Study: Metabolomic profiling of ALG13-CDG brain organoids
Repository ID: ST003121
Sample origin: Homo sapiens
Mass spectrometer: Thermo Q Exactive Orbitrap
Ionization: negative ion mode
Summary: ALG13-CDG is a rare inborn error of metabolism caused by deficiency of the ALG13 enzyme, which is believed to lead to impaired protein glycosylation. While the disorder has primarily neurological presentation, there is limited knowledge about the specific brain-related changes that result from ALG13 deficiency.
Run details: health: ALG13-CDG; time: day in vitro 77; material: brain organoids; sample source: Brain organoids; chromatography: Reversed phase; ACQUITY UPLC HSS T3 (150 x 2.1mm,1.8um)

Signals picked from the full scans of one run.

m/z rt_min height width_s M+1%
473.396 32.46 5.7e5 16 26
96.009 32.49 9.9e5 331 -
401.338 32.50 2.0e6 17 24
341.316 32.50 1.3e6 17 23
438.359 32.52 4.4e6 14 28
378.337 32.52 1.4e6 14 27
455.422 32.55 1.4e6 13 31
534.465 32.55 1.1e6 13 32
353.316 32.56 5.6e6 9 22
487.376 32.56 1.0e6 19 -
115.921 32.57 1.6e7 4 -
415.306 32.57 1.7e6 10 27
269.248 32.57 1.6e6 24 17
394.332 32.57 8.2e5 12 27
454.354 32.57 8.1e5 14 24
329.199 32.57 6.0e5 12 -
537.392 32.66 5.1e6 17 28
553.386 32.66 2.6e6 17 33
513.347 32.66 1.8e6 18 32
492.406 32.66 9.8e5 13 33
539.371 32.66 6.5e5 16 25
87.045 32.68 1.7e7 3 -
130.944 32.68 8.8e6 13 -
431.341 32.68 1.1e6 11 32
395.364 32.69 5.4e6 11 26
455.385 32.69 4.4e6 14 28
526.460 32.78 1.4e6 26 32
424.391 32.81 7.8e5 16 30
335.270 32.84 9.9e5 20 22
457.365 32.85 6.3e5 23 26
115.921 32.87 1.5e7 3 -
75.009 32.87 8.0e5 38 -
345.282 32.87 7.7e6 171 19
87.045 32.91 1.7e7 3 -
115.921 32.91 1.5e7 7 -
469.365 32.91 6.3e5 33 -
87.045 32.97 1.7e7 12 -
115.921 33.00 1.4e7 5 -
279.244 33.02 1.0e6 24 19
469.438 33.03 1.5e6 12 36
471.381 33.08 7.0e5 13 30
115.921 33.09 1.4e7 5 -
506.379 33.11 1.5e6 176 -
816.574 33.11 8.0e5 175 -
406.308 33.13 2.9e6 248 10
463.328 33.13 1.3e6 192 24
346.286 33.15 1.3e6 13 -
75.009 33.19 7.5e5 6 -
705.552 33.22 8.1e5 148 -
115.921 33.25 1.5e7 2 -
158.119 33.25 6.0e6 24 -
468.454 33.25 1.1e6 35 28
445.354 33.26 1.8e6 155 -
115.921 33.28 1.4e7 2 -
429.370 33.29 1.6e6 21 25
529.479 33.29 1.0e6 28 -
115.921 33.31 1.3e7 2 -
75.009 33.31 7.6e5 2 -
115.921 33.34 1.5e7 2 -
528.475 33.34 3.3e6 28 -
492.406 33.34 8.4e5 13 37
75.009 33.34 8.3e5 3 -
75.009 33.42 7.3e5 3 -
392.364 33.43 2.4e6 12 -
505.375 33.44 5.5e6 176 -
452.386 33.44 3.7e6 13 27
509.433 33.44 6.0e5 22 36
697.438 33.45 9.7e5 159 -
75.009 33.45 7.9e5 2 -
369.348 33.45 5.6e5 21 -
115.921 33.46 1.5e7 9 -
393.367 33.46 5.7e5 13 -
346.286 33.48 1.4e6 26 -
130.944 33.52 9.2e6 6 1
123.012 33.53 1.0e6 202 -
75.009 33.54 7.9e5 7 -
87.045 33.58 1.6e7 3 -
396.218 33.61 6.7e5 12 25
75.009 33.64 7.8e5 4 -
87.045 33.66 1.6e7 3 -
615.539 33.66 8.2e5 11 47
564.476 33.66 6.4e5 38 -
115.921 33.72 1.8e7 13 -
130.944 33.72 9.6e6 10 -
75.009 33.72 9.0e5 3 -
87.045 33.79 1.7e7 21 -
75.009 33.79 7.8e5 7 -
408.348 33.80 7.6e5 13 27
115.921 33.82 1.4e7 4 -
130.944 33.94 8.7e6 5 -
141.017 33.98 1.0e7 3 -
112.002 34.00 1.2e6 397 -
87.045 34.02 1.5e7 3 -
130.944 34.02 9.5e6 5 -
594.486 34.06 1.5e6 18 36
115.921 34.06 1.6e7 2 -
158.119 34.08 6.5e6 74 -
87.009 34.08 2.4e6 128 -
650.421 34.08 6.6e5 22 44
75.009 34.09 7.3e5 38 -
554.446 34.09 7.0e5 18 33
87.045 34.10 1.6e7 4 -
578.491 34.12 5.5e6 18 38
141.017 34.14 1.6e7 12 -
156.013 34.23 3.0e6 591 -
87.045 34.31 1.5e7 17 -
96.970 34.31 1.3e6 35 -
145.014 34.31 7.6e5 36 -
234.976 34.32 2.2e6 50 -
96.960 34.36 1.2e6 30 -
308.147 34.38 8.2e5 31 -
155.002 34.39 1.0e6 26 -
236.971 34.39 8.7e5 48 -
134.047 34.43 7.1e5 62 -
130.944 34.44 1.3e7 27 1
169.012 34.48 9.3e5 22 -
178.973 34.48 7.1e5 16 -
157.012 34.48 6.9e5 23 -
113.022 34.49 5.8e6 31 4
99.006 34.49 1.6e6 25 -
185.043 34.49 1.1e6 22 -
316.978 34.49 6.3e5 19 -
240.122 34.49 5.9e5 19 -
204.971 34.50 8.6e5 10 -
218.986 34.50 8.2e5 10 -
171.028 34.50 5.7e5 21 -
112.986 34.54 8.1e5 30 -
127.001 34.55 1.0e7 5 -
169.048 34.55 4.6e6 30 6
181.010 34.55 4.2e6 16 5
235.017 34.55 1.6e6 9 -
249.033 34.55 7.6e5 10 -
166.994 34.55 7.0e5 13 -
251.051 34.56 1.9e6 20 -
246.981 34.56 1.4e6 10 7
195.025 34.56 7.1e5 17 -
221.002 34.56 6.6e5 9 -
130.944 34.57 1.1e7 6 -
317.020 34.57 1.6e6 8 7
248.997 34.58 1.6e6 10 -
288.989 34.58 6.2e5 6 -
263.012 34.59 7.5e6 10 7
303.005 34.59 2.0e6 8 8
443.014 34.59 7.4e5 8 13
87.045 34.60 1.1e7 2 -
130.944 34.60 1.1e7 3 -
345.015 34.60 7.1e6 13 9
209.004 34.60 3.4e6 26 6
277.028 34.60 3.2e6 12 -
330.999 34.60 2.1e6 11 -
359.030 34.60 1.1e6 10 13
413.003 34.60 9.7e5 10 11
385.008 34.60 9.2e5 7 -
403.021 34.60 7.8e5 13 14
501.019 34.60 6.9e5 8 -
116.973 34.60 5.9e5 26 -
127.001 34.61 1.1e7 6 4
583.023 34.61 7.8e5 8 19
291.007 34.64 5.2e6 20 -
373.010 34.64 3.7e6 18 -
427.019 34.64 3.1e6 13 -
333.054 34.64 1.2e6 16 12
509.023 34.64 9.7e5 13 15
441.035 34.64 5.9e5 12 -
415.057 34.65 9.4e5 13 -
87.045 34.67 1.2e7 5 -
127.001 34.67 1.0e7 12 -
455.014 34.67 2.0e6 15 -
567.028 34.67 1.7e6 12 -
537.017 34.67 1.2e6 14 -
649.031 34.67 9.3e5 13 20
731.033 34.67 7.4e5 12 -
387.025 34.68 1.8e7 16 11
469.030 34.68 8.9e6 14 14
485.024 34.68 2.0e6 13 14
633.036 34.68 1.9e6 14 20
497.061 34.68 5.9e5 14 19
619.020 34.68 6.4e5 14 25
87.045 34.70 1.1e7 2 -
551.033 34.70 3.7e6 14 -
715.038 34.70 1.2e6 13 -
130.944 34.74 9.9e6 10 -
87.045 34.75 1.1e7 14 -
142.020 34.75 6.9e6 18 2
143.021 34.75 1.5e6 27 -
141.014 34.75 1.1e6 9 -
115.921 34.83 1.9e7 2 -
127.001 34.84 8.8e6 7 -
130.944 34.90 8.2e6 3 -
130.944 34.94 8.0e6 13 -
87.045 34.96 9.2e6 9 -
447.035 34.97 6.9e5 9 19
365.031 34.97 1.3e6 11 -
201.026 34.98 1.1e7 18 7
283.028 34.98 3.2e6 13 10
428.000 34.98 7.5e5 19 13
202.026 35.00 1.4e6 18 6
203.023 35.01 1.5e6 18 -
399.980 35.03 6.2e5 77 -
156.991 35.04 1.4e6 56 -
